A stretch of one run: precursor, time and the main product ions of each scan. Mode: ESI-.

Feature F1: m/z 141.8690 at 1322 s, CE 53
  pico 60.273 intens. 82
  pico 70.571 intens. 89
  pico 83.395 intens. 88
  pico 132.426 intens. 87
  pico 133.563 intens. 100

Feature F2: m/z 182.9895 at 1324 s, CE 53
  pico 68.996 intens. 100
  pico 112.987 intens. 22

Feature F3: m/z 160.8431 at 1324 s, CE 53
  pico 52.255 intens. 2
  pico 53.822 intens. 2
  pico 75.049 intens. 3
  pico 77.709 intens. 3
  pico 99.291 intens. 3
  pico 101.832 intens. 3
  pico 136.577 intens. 3
  pico 160.843 intens. 100

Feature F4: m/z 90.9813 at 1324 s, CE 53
  pico 51.060 intens. 85
  pico 84.709 intens. 100
  pico 86.690 intens. 92

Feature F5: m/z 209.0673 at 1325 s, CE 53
  pico 50.611 intens. 25
  pico 52.937 intens. 27
  pico 53.363 intens. 25
  pico 53.865 intens. 22
  pico 61.989 intens. 100
  pico 67.285 intens. 27
  pico 91.990 intens. 45
  pico 104.208 intens. 30
  pico 106.397 intens. 29
  pico 121.443 intens. 29

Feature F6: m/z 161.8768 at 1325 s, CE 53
  pico 74.110 intens. 24
  pico 143.867 intens. 100
  pico 161.878 intens. 90

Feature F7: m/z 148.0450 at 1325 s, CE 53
  pico 57.690 intens. 50
  pico 61.491 intens. 48
  pico 61.988 intens. 100
  pico 83.742 intens. 46
  pico 91.991 intens. 99
  pico 97.972 intens. 47
  pico 105.606 intens. 52

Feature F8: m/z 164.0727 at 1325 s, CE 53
  pico 62.852 intens. 85
  pico 92.671 intens. 93
  pico 100.273 intens. 100
  pico 107.167 intens. 85

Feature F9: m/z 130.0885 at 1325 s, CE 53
  pico 53.241 intens. 4
  pico 56.533 intens. 4
  pico 61.988 intens. 100
  pico 66.648 intens. 4
  pico 90.265 intens. 4
  pico 91.993 intens. 5
  pico 130.089 intens. 6

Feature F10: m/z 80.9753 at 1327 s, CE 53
  pico 71.017 intens. 100

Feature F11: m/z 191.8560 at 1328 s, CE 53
  pico 61.988 intens. 100
  pico 81.097 intens. 6
  pico 91.990 intens. 7
  pico 119.018 intens. 7
  pico 145.864 intens. 47
  pico 163.874 intens. 35

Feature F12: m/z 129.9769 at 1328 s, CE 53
  pico 54.208 intens. 3
  pico 57.163 intens. 3
  pico 59.687 intens. 4
  pico 61.988 intens. 100
  pico 79.407 intens. 4
  pico 91.992 intens. 7

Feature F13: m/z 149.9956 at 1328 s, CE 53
  pico 53.589 intens. 43
  pico 55.500 intens. 40
  pico 56.440 intens. 34
  pico 91.990 intens. 100

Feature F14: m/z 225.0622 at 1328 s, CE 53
  pico 52.029 intens. 35
  pico 61.988 intens. 100
  pico 87.926 intens. 42
  pico 104.929 intens. 85
  pico 210.163 intens. 41

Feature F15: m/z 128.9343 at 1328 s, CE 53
  pico 60.024 intens. 19
  pico 84.939 intens. 20
  pico 84.944 intens. 100

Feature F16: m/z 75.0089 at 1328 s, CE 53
  pico 63.662 intens. 15
  pico 68.930 intens. 16
  pico 75.009 intens. 100

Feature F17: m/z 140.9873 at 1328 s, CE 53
  pico 53.187 intens. 70
  pico 70.112 intens. 66
  pico 73.105 intens. 77
  pico 73.358 intens. 76
  pico 91.993 intens. 100
  pico 94.661 intens. 76
  pico 101.810 intens. 74
  pico 113.614 intens. 79
  pico 126.282 intens. 81

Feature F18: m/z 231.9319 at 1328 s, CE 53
  pico 61.988 intens. 100
  pico 91.991 intens. 32
  pico 160.933 intens. 18
  pico 185.938 intens. 23

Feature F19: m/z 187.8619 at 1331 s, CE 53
  pico 61.988 intens. 100
  pico 141.869 intens. 61
  pico 159.880 intens. 41
  pico 187.862 intens. 5

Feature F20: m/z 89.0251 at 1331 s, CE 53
  pico 71.014 intens. 2
  pico 87.009 intens. 2
  pico 89.025 intens. 100

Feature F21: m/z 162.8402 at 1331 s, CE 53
  pico 52.548 intens. 3
  pico 61.988 intens. 10
  pico 65.468 intens. 3
  pico 66.812 intens. 3
  pico 74.513 intens. 3
  pico 91.216 intens. 4
  pico 97.384 intens. 4
  pico 120.088 intens. 4
  pico 162.840 intens. 100

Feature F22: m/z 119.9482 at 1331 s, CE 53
  pico 55.732 intens. 4
  pico 60.158 intens. 4
  pico 61.988 intens. 100
  pico 66.540 intens. 4
  pico 66.599 intens. 4
  pico 83.645 intens. 4
  pico 85.613 intens. 4

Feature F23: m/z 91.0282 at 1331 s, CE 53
  pico 51.787 intens. 95
  pico 72.441 intens. 100

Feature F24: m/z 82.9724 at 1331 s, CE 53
  pico 50.088 intens. 78
  pico 50.426 intens. 66
  pico 61.614 intens. 73
  pico 69.998 intens. 76
  pico 71.819 intens. 83
  pico 78.249 intens. 100

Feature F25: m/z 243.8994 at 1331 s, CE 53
  pico 56.928 intens. 17
  pico 61.988 intens. 100
  pico 64.082 intens. 16
  pico 91.993 intens. 24
  pico 205.198 intens. 21
  pico 227.028 intens. 21

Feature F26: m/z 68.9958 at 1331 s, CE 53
  pico 50.045 intens. 98
  pico 50.295 intens. 93
  pico 51.835 intens. 92
  pico 67.154 intens. 100

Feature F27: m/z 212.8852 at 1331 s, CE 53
  pico 57.273 intens. 17
  pico 60.455 intens. 21
  pico 61.988 intens. 98
  pico 74.107 intens. 20
  pico 120.900 intens. 100
  pico 132.562 intens. 24
  pico 135.216 intens. 21

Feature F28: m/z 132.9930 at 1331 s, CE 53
  pico 53.977 intens. 24
  pico 68.996 intens. 100
  pico 91.992 intens. 36
  pico 115.005 intens. 57
  pico 117.835 intens. 28

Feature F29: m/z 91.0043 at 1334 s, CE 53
  pico 50.472 intens. 78
  pico 53.246 intens. 77
  pico 53.718 intens. 70
  pico 55.374 intens. 72
  pico 57.266 intens. 71
  pico 74.592 intens. 100
  pico 80.610 intens. 83

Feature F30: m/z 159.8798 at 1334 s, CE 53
  pico 57.078 intens. 15
  pico 61.988 intens. 75
  pico 69.904 intens. 18
  pico 87.123 intens. 19
  pico 91.989 intens. 24
  pico 91.994 intens. 23
  pico 141.869 intens. 100
  pico 159.880 intens. 88

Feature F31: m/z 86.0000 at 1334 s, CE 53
  pico 71.503 intens. 43
  pico 86.000 intens. 100

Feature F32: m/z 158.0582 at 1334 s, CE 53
  pico 57.976 intens. 18
  pico 61.988 intens. 100
  pico 62.544 intens. 17
  pico 66.735 intens. 16
  pico 102.804 intens. 21
  pico 112.053 intens. 60
  pico 140.206 intens. 23

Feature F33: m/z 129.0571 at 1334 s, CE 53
  pico 62.968 intens. 20
  pico 69.018 intens. 20
  pico 84.944 intens. 100
  pico 111.859 intens. 22

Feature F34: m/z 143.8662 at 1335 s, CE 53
  pico 86.972 intens. 100
  pico 112.677 intens. 98

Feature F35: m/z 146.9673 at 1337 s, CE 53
  pico 61.988 intens. 100

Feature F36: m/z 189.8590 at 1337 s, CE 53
  pico 61.988 intens. 100
  pico 143.867 intens. 56
  pico 161.877 intens. 40
  pico 189.858 intens. 5

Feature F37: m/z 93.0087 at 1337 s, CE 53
  pico 58.747 intens. 69
  pico 68.693 intens. 73
  pico 74.634 intens. 67
  pico 87.055 intens. 70
  pico 93.011 intens. 100

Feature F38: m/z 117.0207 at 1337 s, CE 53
  pico 53.595 intens. 18
  pico 55.218 intens. 19
  pico 70.992 intens. 28
  pico 71.161 intens. 26
  pico 73.030 intens. 100
  pico 99.927 intens. 46
  pico 102.706 intens. 23

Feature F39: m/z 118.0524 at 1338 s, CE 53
  pico 69.083 intens. 40
  pico 74.025 intens. 100
  pico 78.921 intens. 40
  pico 80.939 intens. 41
  pico 91.989 intens. 47

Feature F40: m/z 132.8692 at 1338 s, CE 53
  pico 50.079 intens. 12
  pico 55.980 intens. 14
  pico 68.996 intens. 43
  pico 91.991 intens. 23
  pico 115.006 intens. 17
  pico 132.869 intens. 100

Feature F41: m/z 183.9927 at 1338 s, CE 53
  pico 57.976 intens. 41
  pico 68.996 intens. 100
  pico 69.999 intens. 56
  pico 87.955 intens. 10
  pico 91.993 intens. 14
  pico 113.990 intens. 29
  pico 165.137 intens. 11

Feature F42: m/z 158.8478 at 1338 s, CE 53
  pico 62.526 intens. 53
  pico 63.100 intens. 58
  pico 80.944 intens. 61
  pico 85.782 intens. 61
  pico 88.181 intens. 63
  pico 90.393 intens. 68
  pico 93.789 intens. 53
  pico 110.207 intens. 65
  pico 153.504 intens. 60
  pico 158.848 intens. 100

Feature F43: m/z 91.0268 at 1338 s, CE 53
  pico 59.724 intens. 63
  pico 60.887 intens. 66
  pico 77.195 intens. 100

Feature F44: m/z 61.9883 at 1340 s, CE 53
  pico 61.988 intens. 100

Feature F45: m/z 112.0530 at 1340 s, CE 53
  pico 55.576 intens. 5
  pico 86.589 intens. 6
  pico 91.994 intens. 7
  pico 97.020 intens. 6
  pico 105.185 intens. 6
  pico 112.053 intens. 100

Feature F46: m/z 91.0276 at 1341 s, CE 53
  pico 63.081 intens. 95
  pico 76.066 intens. 91
  pico 76.071 intens. 100

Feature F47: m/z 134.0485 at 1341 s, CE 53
  pico 54.930 intens. 15
  pico 81.051 intens. 18
  pico 87.058 intens. 17
  pico 94.948 intens. 18
  pico 95.879 intens. 20
  pico 107.038 intens. 25
  pico 134.048 intens. 100

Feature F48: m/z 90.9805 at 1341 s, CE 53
  pico 51.200 intens. 92
  pico 52.209 intens. 93
  pico 67.369 intens. 83
  pico 71.623 intens. 89
  pico 79.749 intens. 100

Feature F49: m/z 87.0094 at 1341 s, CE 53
  pico 68.440 intens. 100

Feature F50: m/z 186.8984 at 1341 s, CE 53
  pico 61.988 intens. 100
  pico 91.992 intens. 10
  pico 105.100 intens. 8
  pico 122.896 intens. 28
  pico 165.006 intens. 7

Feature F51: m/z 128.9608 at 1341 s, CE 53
  pico 53.134 intens. 13
  pico 55.740 intens. 13
  pico 69.818 intens. 15
  pico 84.944 intens. 100

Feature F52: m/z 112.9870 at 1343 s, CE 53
  pico 68.996 intens. 100
  pico 112.987 intens. 3

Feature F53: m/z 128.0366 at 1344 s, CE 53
  pico 91.993 intens. 7
  pico 128.037 intens. 100

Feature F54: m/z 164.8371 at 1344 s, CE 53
  pico 54.155 intens. 9
  pico 58.852 intens. 10
  pico 60.559 intens. 9
  pico 96.961 intens. 12
  pico 122.798 intens. 11
  pico 164.837 intens. 100

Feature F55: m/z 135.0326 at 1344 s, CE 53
  pico 53.029 intens. 7
  pico 65.015 intens. 44
  pico 66.010 intens. 10
  pico 89.025 intens. 27
  pico 91.993 intens. 13
  pico 92.026 intens. 100
  pico 135.033 intens. 86

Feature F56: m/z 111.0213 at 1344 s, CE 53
  pico 59.205 intens. 75
  pico 59.286 intens. 69
  pico 60.658 intens. 66
  pico 61.411 intens. 75
  pico 65.639 intens. 73
  pico 66.420 intens. 61
  pico 66.799 intens. 51
  pico 73.877 intens. 67
  pico 91.991 intens. 100
  pico 103.051 intens. 78

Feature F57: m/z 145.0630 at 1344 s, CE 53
  pico 54.535 intens. 57
  pico 91.991 intens. 100
  pico 98.572 intens. 89
  pico 118.701 intens. 81
  pico 124.896 intens. 79

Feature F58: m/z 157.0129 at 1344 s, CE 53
  pico 79.880 intens. 31
  pico 89.025 intens. 84
  pico 91.991 intens. 100
  pico 97.994 intens. 34
  pico 150.963 intens. 33

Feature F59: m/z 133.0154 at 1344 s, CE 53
  pico 68.996 intens. 100
  pico 71.014 intens. 36
  pico 72.993 intens. 35
  pico 115.005 intens. 77

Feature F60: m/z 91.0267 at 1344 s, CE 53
  pico 54.336 intens. 81
  pico 55.173 intens. 92
  pico 66.923 intens. 87
  pico 70.283 intens. 96
  pico 81.311 intens. 100

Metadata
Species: Mus musculus
Instrument: Thermo Q Exactive Orbitrap
Preparation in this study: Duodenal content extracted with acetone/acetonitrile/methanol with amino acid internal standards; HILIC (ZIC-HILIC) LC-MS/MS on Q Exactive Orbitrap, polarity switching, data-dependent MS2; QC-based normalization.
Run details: treatment: vehicle (saline); material: duodenum intestinal content; time: 4 h after injection; treatment group: Vehicle; chromatography: HILIC; Merck SeQuant ZIC-HILIC (150 x 2.1 mm, 5 µm)
Study: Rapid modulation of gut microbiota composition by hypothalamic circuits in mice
